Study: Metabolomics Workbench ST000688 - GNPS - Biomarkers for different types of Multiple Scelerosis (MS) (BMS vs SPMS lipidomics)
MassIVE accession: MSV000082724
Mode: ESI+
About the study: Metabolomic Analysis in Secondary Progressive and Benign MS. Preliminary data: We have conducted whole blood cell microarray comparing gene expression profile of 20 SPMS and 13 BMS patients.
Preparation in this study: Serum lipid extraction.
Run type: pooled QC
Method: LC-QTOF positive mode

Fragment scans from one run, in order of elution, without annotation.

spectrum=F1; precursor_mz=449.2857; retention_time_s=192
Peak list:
- 104.9919 <108>
- 315.2300 <67>
- 323.2239 <93>
- 341.2384 <28>
- 366.1162 <35>
- 367.2827 <1000>
- 389.2634 <276>
- 393.0669 <54>
- 407.2635 <102>
- 417.3356 <26>
- 421.4078 <21>
- 431.3588 <43>
- 431.3835 <42>
- 449.2899 <253>

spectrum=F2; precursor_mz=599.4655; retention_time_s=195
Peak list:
- 203.1418 <8>
- 219.1737 <185>
- 220.1772 <206>
- 221.1807 <85>
- 321.2366 <7>
- 526.3120 <5>
- 546.5040 <5>
- 581.4542 <14>
- 582.3820 <30>
- 597.5275 <6>
- 599.4651 <1000>

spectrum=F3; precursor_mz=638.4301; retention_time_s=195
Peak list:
- 59.0621 <261>
- 220.1741 <48>
- 337.0206 <85>
- 393.0852 <54>
- 526.1793 <140>
- 527.0213 <42>
- 543.0396 <43>
- 553.2580 <33>
- 581.2430 <100>
- 582.2479 <754>
- 599.4740 <34>
- 621.3192 <92>
- 621.3427 <34>
- 638.4274 <1000>

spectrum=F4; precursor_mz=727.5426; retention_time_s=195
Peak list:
- 309.2100 <124>
- 323.2311 <29>
- 327.2206 <56>
- 383.2467 <47>
- 443.2689 <177>
- 607.5034 <32>
- 667.5218 <1000>
- 727.5428 <63>

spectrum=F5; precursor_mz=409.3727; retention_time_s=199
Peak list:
- 81.0193 <272>
- 94.0290 <256>
- 221.1709 <834>
- 222.1798 <869>
- 250.1764 <644>
- 251.1805 <1000>
- 266.1709 <227>
- 267.1747 <383>
- 349.2401 <723>
- 363.3078 <699>
- 367.2520 <253>
- 391.3573 <649>
- 392.3525 <218>
- 409.3680 <631>

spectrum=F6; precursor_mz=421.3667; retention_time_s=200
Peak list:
- 104.9945 <34>
- 112.9998 <64>
- 145.0627 <19>
- 146.9799 <39>
- 169.0264 <271>
- 257.0020 <47>
- 257.0307 <39>
- 275.0106 <31>
- 300.9937 <58>
- 318.9996 <29>
- 326.0427 <52>
- 361.3157 <30>
- 389.3000 <40>
- 421.3649 <1000>

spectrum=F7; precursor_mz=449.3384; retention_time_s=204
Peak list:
- 57.0726 <34>
- 59.0629 <1000>
- 135.1138 <71>
- 389.2483 <329>
- 413.3407 <123>
- 417.3689 <186>
- 431.3898 <441>

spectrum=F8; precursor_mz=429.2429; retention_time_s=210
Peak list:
- 88.1113 <24>
- 123.0798 <21>
- 137.0942 <15>
- 165.0906 <192>
- 429.2406 <1000>

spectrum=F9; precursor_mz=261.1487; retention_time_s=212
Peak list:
- 98.9751 <1000>
- 99.9797 <494>
- 102.9690 <75>
- 116.9865 <106>
- 140.0001 <617>
- 141.0045 <263>
- 158.9906 <124>
- 159.0319 <226>
- 160.0369 <156>
- 178.0449 <33>
- 200.0553 <70>
- 201.0166 <139>
- 201.0572 <314>
- 261.1513 <40>

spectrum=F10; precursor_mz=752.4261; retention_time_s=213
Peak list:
- 59.0639 <43>
- 152.1079 <6>
- 184.0745 <10>
- 185.0808 <21>
- 478.1967 <34>
- 693.4106 <14>
- 752.4250 <1000>

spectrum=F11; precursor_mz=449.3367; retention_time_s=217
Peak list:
- 59.0619 <1000>
- 59.0821 <39>
- 121.0289 <35>
- 149.0215 <159>
- 166.0921 <35>
- 207.0328 <30>
- 279.2304 <42>
- 341.0226 <51>
- 361.3107 <52>
- 395.3313 <41>
- 431.0937 <152>
- 431.3673 <114>
- 431.3903 <100>
- 449.3313 <994>

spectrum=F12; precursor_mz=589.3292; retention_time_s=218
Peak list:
- 59.0618 <264>
- 104.1063 <30>
- 217.1901 <7>
- 289.1471 <34>
- 426.3290 <41>
- 489.3557 <22>
- 529.3440 <46>
- 544.3512 <77>
- 571.4659 <24>
- 589.3311 <1000>

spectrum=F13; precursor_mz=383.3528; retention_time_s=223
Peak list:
- 57.0748 <30>
- 67.0587 <32>
- 81.0750 <60>
- 95.0840 <26>
- 109.0996 <262>
- 109.1080 <102>
- 127.1104 <80>
- 238.9316 <61>
- 256.9682 <42>
- 301.1398 <1000>
- 323.2256 <173>
- 333.2714 <97>
- 347.3333 <25>
- 383.3481 <584>

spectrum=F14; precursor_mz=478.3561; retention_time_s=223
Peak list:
- 88.0760 <162>
- 88.1125 <1000>
- 460.4144 <38>
- 478.3536 <206>

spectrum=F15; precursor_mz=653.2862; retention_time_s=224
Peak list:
- 329.0979 <30>
- 353.0020 <15>
- 385.1572 <8>
- 409.0657 <31>
- 485.0941 <14>
- 541.1580 <162>
- 580.2654 <9>
- 597.2205 <324>
- 597.2996 <6>
- 636.3299 <34>
- 653.2829 <1000>

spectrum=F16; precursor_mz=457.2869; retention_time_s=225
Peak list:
- 173.0466 <50>
- 285.1713 <45>
- 289.0991 <291>
- 303.2356 <53>
- 323.2253 <321>
- 337.2419 <226>
- 341.2366 <302>
- 345.1625 <280>
- 355.2514 <70>
- 397.2626 <91>
- 397.2935 <357>
- 401.2253 <1000>
- 415.3030 <171>
- 457.2862 <972>

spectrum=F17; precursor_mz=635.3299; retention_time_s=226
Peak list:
- 163.1110 <35>
- 219.1735 <113>
- 223.0494 <16>
- 243.1751 <11>
- 271.2015 <20>
- 279.1116 <54>
- 305.0348 <21>
- 335.1780 <30>
- 361.0966 <25>
- 467.1380 <97>
- 523.1973 <193>
- 523.2279 <12>
- 579.2623 <175>
- 635.3268 <1000>

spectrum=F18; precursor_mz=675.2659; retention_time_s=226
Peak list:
- 184.0726 <11>
- 407.1404 <96>
- 602.3743 <10>
- 615.4282 <14>
- 675.2667 <1000>

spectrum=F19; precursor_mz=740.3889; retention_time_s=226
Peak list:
- 59.0626 <53>
- 88.1120 <489>
- 261.0809 <111>
- 304.0888 <222>
- 522.2618 <1000>
- 557.4128 <81>
- 658.3041 <44>
- 699.2681 <136>
- 740.3875 <608>

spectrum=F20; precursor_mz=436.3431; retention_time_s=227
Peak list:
- 57.0731 <25>
- 71.0882 <22>
- 113.1278 <21>
- 149.0231 <834>
- 167.0341 <200>
- 184.0731 <36>
- 261.1503 <52>
- 279.1609 <135>
- 377.1279 <45>
- 391.2849 <593>
- 418.3426 <27>
- 418.3774 <47>
- 419.3719 <82>
- 436.3453 <1000>

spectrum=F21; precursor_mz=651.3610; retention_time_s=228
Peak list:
- 165.0294 <19>
- 241.0657 <11>
- 261.1110 <16>
- 297.1241 <22>
- 353.1865 <76>
- 464.9902 <10>
- 522.1986 <11>
- 539.2299 <8>
- 591.3763 <6>
- 591.4273 <14>
- 595.2895 <95>
- 595.3146 <6>
- 634.3187 <49>
- 651.3584 <1000>

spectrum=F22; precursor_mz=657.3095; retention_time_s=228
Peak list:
- 317.1781 <7>
- 597.3065 <36>
- 597.4205 <108>
- 598.4416 <7>
- 655.2001 <17>
- 655.3880 <10>
- 657.3084 <1000>

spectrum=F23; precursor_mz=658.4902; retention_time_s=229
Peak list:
- 133.0612 <39>
- 133.0841 <14>
- 177.0900 <253>
- 221.1136 <31>
- 459.2580 <38>
- 459.2864 <32>
- 570.4103 <9>
- 573.8704 <9>
- 598.4264 <128>
- 598.8508 <42>
- 656.3314 <19>
- 658.4913 <1000>

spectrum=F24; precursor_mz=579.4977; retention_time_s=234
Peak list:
- 223.0515 <60>
- 281.2376 <37>
- 293.1301 <68>
- 301.1416 <561>
- 467.1520 <39>
- 501.4695 <54>
- 523.2089 <97>
- 525.4686 <128>
- 543.4756 <118>
- 544.4779 <85>
- 561.4901 <702>
- 562.4947 <95>
- 577.5851 <35>
- 579.5006 <1000>

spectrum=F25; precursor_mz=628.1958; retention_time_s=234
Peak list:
- 207.0318 <47>
- 223.0635 <279>
- 266.9995 <180>
- 281.0513 <195>
- 285.0099 <68>
- 297.0825 <91>
- 299.0620 <46>
- 341.0187 <170>
- 355.0706 <1000>
- 371.1018 <965>
- 429.0891 <150>
- 445.1219 <271>
- 593.1573 <79>
- 628.1970 <520>

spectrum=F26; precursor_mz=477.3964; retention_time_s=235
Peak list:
- 117.0085 <35>
- 139.0754 <48>
- 165.0305 <97>
- 183.0405 <164>
- 229.0015 <371>
- 347.3395 <36>
- 361.0978 <38>
- 379.1060 <125>
- 417.1608 <144>
- 417.3731 <97>
- 435.1701 <511>
- 445.3651 <116>
- 459.3835 <48>
- 477.3932 <1000>

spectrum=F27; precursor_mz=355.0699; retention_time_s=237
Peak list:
- 67.0597 <53>
- 73.0508 <249>
- 166.0822 <135>
- 199.0735 <55>
- 234.9010 <120>
- 250.9665 <138>
- 266.9960 <593>
- 285.0130 <198>
- 295.1949 <90>
- 295.2603 <112>
- 323.2951 <172>
- 324.3217 <188>
- 338.3396 <72>
- 355.0704 <1000>

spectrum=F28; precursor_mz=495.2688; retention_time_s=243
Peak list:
- 301.1382 <58>
- 374.9386 <48>
- 413.2662 <1000>
- 495.2685 <103>

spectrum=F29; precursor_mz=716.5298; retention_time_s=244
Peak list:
- 88.1092 <12>
- 133.0635 <26>
- 133.0846 <13>
- 149.0220 <26>
- 167.0350 <8>
- 177.0909 <222>
- 221.1407 <8>
- 326.3414 <22>
- 391.2845 <46>
- 413.2662 <7>
- 503.2849 <37>
- 656.3870 <14>
- 699.3704 <8>
- 716.5317 <1000>

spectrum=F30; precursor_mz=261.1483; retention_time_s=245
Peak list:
- 57.0714 <108>
- 95.0850 <35>
- 98.9753 <1000>
- 99.9789 <352>
- 140.0021 <561>
- 141.0048 <276>
- 149.0208 <174>
- 159.0329 <177>
- 159.0504 <45>
- 160.0350 <329>
- 200.9713 <76>
- 201.0607 <253>

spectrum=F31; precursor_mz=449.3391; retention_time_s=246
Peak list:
- 59.0623 <1000>
- 431.3868 <37>
- 449.3408 <955>

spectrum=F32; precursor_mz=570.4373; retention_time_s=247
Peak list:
- 133.0644 <64>
- 177.0901 <642>
- 281.2452 <17>
- 371.2065 <141>
- 489.4669 <54>
- 517.4577 <35>
- 535.4681 <60>
- 553.4849 <59>
- 570.4374 <1000>

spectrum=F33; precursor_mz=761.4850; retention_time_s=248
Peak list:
- 179.1062 <48>
- 219.1743 <1000>
- 688.3959 <33>
- 744.4614 <103>
- 761.4873 <934>

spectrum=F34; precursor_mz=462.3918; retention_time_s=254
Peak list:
- 151.0760 <79>
- 165.0884 <51>
- 207.0363 <46>
- 299.2596 <41>
- 324.9831 <43>
- 341.0186 <94>
- 399.3629 <48>
- 427.3087 <83>
- 427.3587 <116>
- 429.0877 <248>
- 444.3867 <694>
- 445.1222 <141>
- 445.3727 <68>
- 462.3946 <1000>

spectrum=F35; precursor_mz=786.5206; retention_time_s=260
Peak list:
- 184.0724 <847>
- 185.0768 <28>
- 193.1199 <36>
- 413.2657 <23>
- 432.8469 <23>
- 483.2373 <41>
- 486.2629 <37>
- 617.3171 <78>
- 701.4138 <37>
- 726.3588 <23>
- 726.3978 <56>
- 768.5541 <266>
- 784.0721 <62>
- 786.5214 <1000>

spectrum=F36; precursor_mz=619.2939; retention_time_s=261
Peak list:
- 117.0089 <26>
- 184.0751 <11>
- 321.2414 <51>
- 339.2476 <21>
- 361.1606 <11>
- 473.2849 <9>
- 507.1698 <15>
- 525.8962 <15>
- 533.2247 <19>
- 543.9265 <9>
- 563.2299 <33>
- 587.4753 <10>
- 589.2876 <103>
- 619.2987 <1000>

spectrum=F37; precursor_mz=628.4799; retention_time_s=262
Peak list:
- 104.1084 <45>
- 133.0640 <48>
- 146.9811 <22>
- 177.0902 <414>
- 355.0712 <14>
- 355.2148 <14>
- 413.2690 <33>
- 415.2325 <66>
- 453.3342 <18>
- 569.3593 <403>
- 593.4923 <14>
- 611.4326 <89>
- 611.4728 <19>
- 628.4778 <1000>

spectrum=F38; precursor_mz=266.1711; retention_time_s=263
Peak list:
- 87.0431 <26>
- 115.0747 <22>
- 121.0351 <60>
- 149.0232 <734>
- 150.0260 <485>
- 206.0895 <59>
- 231.1599 <62>
- 266.1735 <1000>

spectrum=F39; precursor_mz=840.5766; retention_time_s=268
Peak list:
- 184.0718 <40>
- 657.5107 <120>
- 780.6295 <7>
- 781.5015 <238>
- 822.5709 <26>
- 837.8615 <18>
- 840.5745 <1000>

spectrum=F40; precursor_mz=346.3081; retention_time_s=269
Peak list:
- 98.9840 <123>
- 99.0795 <37>
- 174.9894 <33>
- 176.9871 <115>
- 244.9111 <19>
- 251.0007 <78>
- 252.9961 <118>
- 284.0257 <62>
- 286.1668 <42>
- 302.0267 <64>
- 311.1799 <22>
- 329.0044 <240>
- 329.0866 <67>
- 346.3089 <1000>

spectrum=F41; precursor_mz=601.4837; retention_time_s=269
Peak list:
- 303.2291 <12>
- 321.2406 <113>
- 323.2586 <8>
- 461.1938 <20>
- 490.0551 <10>
- 523.4523 <16>
- 583.4611 <11>
- 601.4809 <1000>

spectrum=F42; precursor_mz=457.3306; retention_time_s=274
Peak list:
- 118.1222 <8>
- 128.9558 <8>
- 147.0211 <27>
- 173.0495 <20>
- 211.1345 <11>
- 248.2486 <12>
- 285.1667 <113>
- 303.1792 <26>
- 331.1556 <14>
- 390.3433 <15>
- 397.2901 <366>
- 415.3022 <30>
- 440.4138 <78>
- 457.3281 <1000>

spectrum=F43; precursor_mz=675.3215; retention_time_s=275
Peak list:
- 184.0724 <471>
- 185.0765 <143>
- 186.0758 <56>
- 338.3407 <16>
- 657.5172 <16>
- 675.3173 <1000>

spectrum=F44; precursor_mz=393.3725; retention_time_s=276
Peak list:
- 67.0565 <162>
- 69.0719 <36>
- 81.0688 <53>
- 109.1012 <682>
- 137.1282 <69>
- 149.0227 <826>
- 150.0252 <913>
- 151.0280 <567>
- 167.0323 <119>
- 168.0371 <84>
- 169.0337 <77>
- 267.2678 <132>
- 280.1598 <42>
- 393.3729 <1000>

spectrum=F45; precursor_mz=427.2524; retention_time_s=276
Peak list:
- 164.9851 <126>
- 165.0929 <14>
- 178.9998 <269>
- 180.9797 <75>
- 194.9943 <113>
- 196.9748 <38>
- 210.9846 <14>
- 247.0637 <121>
- 261.0790 <35>
- 263.0590 <23>
- 265.0745 <24>
- 329.1423 <23>
- 367.3396 <12>
- 427.2507 <1000>

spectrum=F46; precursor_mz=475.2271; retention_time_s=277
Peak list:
- 147.0202 <103>
- 148.0223 <42>
- 148.1197 <28>
- 229.0002 <31>
- 307.1101 <27>
- 362.0997 <35>
- 363.1042 <61>
- 363.1732 <49>
- 363.2036 <33>
- 417.1581 <54>
- 418.1623 <265>
- 419.1653 <1000>
- 419.2331 <29>
- 475.2286 <587>

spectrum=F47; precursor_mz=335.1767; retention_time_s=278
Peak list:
- 121.1006 <56>
- 149.0247 <98>
- 154.9333 <51>
- 159.0805 <103>
- 193.0419 <57>
- 213.1653 <67>
- 215.1433 <132>
- 243.1749 <104>
- 256.1811 <49>
- 256.9576 <66>
- 271.2032 <293>
- 279.1161 <120>
- 283.1474 <69>
- 335.1762 <1000>

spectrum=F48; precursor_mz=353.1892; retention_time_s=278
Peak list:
- 55.0574 <109>
- 107.9651 <51>
- 111.1134 <69>
- 159.0790 <93>
- 213.1609 <167>
- 215.1406 <214>
- 219.2107 <73>
- 232.9236 <150>
- 241.0623 <101>
- 243.1743 <200>
- 271.2038 <496>
- 297.1284 <211>
- 321.3108 <117>
- 353.1895 <1000>

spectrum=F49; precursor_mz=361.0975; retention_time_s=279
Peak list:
- 91.0555 <88>
- 159.0775 <79>
- 215.1407 <186>
- 221.0753 <51>
- 223.0523 <121>
- 225.0673 <45>
- 229.0002 <59>
- 240.9850 <196>
- 258.9975 <188>
- 277.0066 <57>
- 279.1131 <261>
- 301.1404 <125>
- 305.0308 <184>
- 361.0945 <1000>

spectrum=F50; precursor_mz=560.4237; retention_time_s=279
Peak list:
- 88.0788 <21>
- 88.1124 <306>
- 165.0912 <11>
- 223.0502 <22>
- 341.2705 <8>
- 361.1965 <35>
- 397.2948 <27>
- 417.2564 <40>
- 473.3164 <43>
- 560.4238 <1000>

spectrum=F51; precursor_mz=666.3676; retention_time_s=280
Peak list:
- 335.1757 <20>
- 433.1543 <27>
- 453.1202 <31>
- 509.1851 <103>
- 565.2484 <75>
- 621.3110 <954>
- 666.3712 <1000>

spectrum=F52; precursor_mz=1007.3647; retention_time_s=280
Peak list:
- 184.0751 <52>
- 387.2052 <57>
- 479.0765 <85>
- 643.2840 <98>
- 895.2307 <568>
- 947.1834 <89>
- 951.2816 <60>
- 951.3156 <134>
- 1007.3629 <1000>

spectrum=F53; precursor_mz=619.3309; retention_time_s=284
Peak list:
- 147.0195 <167>
- 147.1193 <196>
- 223.0523 <740>
- 279.1113 <770>
- 339.2536 <191>
- 397.0556 <482>
- 431.1356 <383>
- 433.1492 <144>
- 453.1175 <674>
- 509.1869 <1000>
- 509.2098 <234>
- 559.4736 <327>
- 565.2493 <808>
- 602.4222 <170>

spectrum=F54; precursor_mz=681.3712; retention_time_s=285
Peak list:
- 215.1433 <64>
- 223.0522 <111>
- 241.1959 <33>
- 271.2066 <169>
- 279.1153 <176>
- 335.1782 <264>
- 397.0613 <50>
- 453.1238 <237>
- 509.1858 <618>
- 565.2487 <734>
- 619.3137 <39>
- 621.3108 <1000>
- 622.3405 <51>
- 681.3720 <49>

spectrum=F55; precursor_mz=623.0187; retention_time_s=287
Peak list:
- 223.0516 <199>
- 224.0550 <157>
- 272.2092 <128>
- 279.1145 <159>
- 280.1181 <180>
- 336.1811 <158>
- 434.1575 <154>
- 435.1605 <152>
- 454.1268 <240>
- 455.1296 <284>
- 510.1895 <554>
- 511.1928 <1000>
- 566.2520 <195>
- 567.2554 <712>

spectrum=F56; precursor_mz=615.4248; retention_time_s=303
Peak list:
- 161.1281 <10>
- 404.4370 <16>
- 452.3642 <27>
- 533.3420 <18>
- 555.3829 <9>
- 556.3790 <84>
- 597.4113 <10>
- 597.5027 <14>
- 606.9455 <10>
- 615.4236 <1000>

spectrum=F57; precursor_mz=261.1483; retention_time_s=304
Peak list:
- 98.9751 <1000>
- 99.9783 <74>
- 140.0019 <177>
- 141.0048 <282>
- 158.9958 <114>
- 159.0310 <274>
- 159.9994 <88>
- 160.0364 <171>
- 177.0401 <131>
- 178.0457 <66>
- 200.0551 <145>
- 201.0215 <233>
- 220.0926 <55>
- 226.1873 <56>

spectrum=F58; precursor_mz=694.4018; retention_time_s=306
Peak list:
- 74.0968 <92>
- 184.0710 <30>
- 492.4707 <10>
- 493.4844 <17>
- 576.7534 <15>
- 579.5341 <466>
- 664.9832 <14>
- 676.5225 <12>
- 677.4408 <29>
- 677.4831 <29>
- 692.2375 <16>
- 694.4006 <1000>

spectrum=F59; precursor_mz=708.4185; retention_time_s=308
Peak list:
- 88.0774 <33>
- 88.1130 <215>
- 184.0712 <29>
- 474.4644 <56>
- 492.4760 <46>
- 514.4570 <652>
- 621.3036 <16>
- 638.4536 <275>
- 690.4868 <22>
- 697.5269 <69>
- 708.4153 <1000>

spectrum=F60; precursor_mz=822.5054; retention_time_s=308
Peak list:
- 104.1087 <9>
- 184.0723 <38>
- 219.1752 <5>
- 386.1680 <30>
- 604.3411 <56>
- 639.4970 <60>
- 697.4969 <6>
- 697.5368 <14>
- 763.4843 <102>
- 763.5286 <15>
- 804.5522 <28>
- 822.5050 <1000>
